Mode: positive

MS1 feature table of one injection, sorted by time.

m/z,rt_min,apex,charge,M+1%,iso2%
548.301,11.54,5.2e1,-,-,-
1074.514,11.54,2.4e1,-,-,-
620.265,11.54,2.3e1,-,-,-
130.972,11.54,1.5e1,-,-,-
471.247,11.55,3.6e1,-,-,-
405.268,11.55,2.8e1,1,29,-
548.796,11.55,2.7e1,-,-,-
1077.482,11.55,2.4e1,-,-,-
288.132,11.55,2.1e1,-,-,-
553.280,11.56,6.1e1,-,-,-
546.790,11.56,5.3e1,-,-,-
1075.511,11.56,3.9e1,-,-,-
1046.659,11.56,3.2e1,-,-,-
502.334,11.56,1.7e1,-,-,-
545.789,11.57,6.1e1,-,-,-
547.795,11.57,3.6e1,-,-,-
619.263,11.57,3.5e1,-,-,-
287.127,11.57,3.4e1,-,-,-
453.247,11.57,3.4e1,-,-,-
561.279,11.57,3.1e1,-,-,-
511.264,11.57,2.8e1,-,-,-
1147.522,11.57,2.5e1,-,-,-
572.242,11.58,3.0e1,-,-,-
632.197,11.58,2.6e1,-,-,-
805.442,11.58,2.2e1,-,-,-
549.297,11.59,2.3e1,-,-,-
803.455,11.59,2.2e1,-,-,-
576.259,11.59,2.2e1,-,-,-
115.968,11.59,2.1e1,-,-,-
554.276,11.59,2.0e1,-,-,-
1058.584,11.59,1.5e1,-,-,-
1082.563,11.59,3.8e1,-,-,-
1083.549,11.59,3.5e1,-,-,-
141.965,11.59,3.1e1,-,-,-
800.935,11.59,2.9e1,-,-,-
1087.566,11.59,2.6e1,1,92,-
573.250,11.59,2.5e1,-,-,-
286.627,11.59,1.7e1,-,-,-
140.997,11.59,1.7e1,-,-,-
575.255,11.59,1.5e1,-,-,-
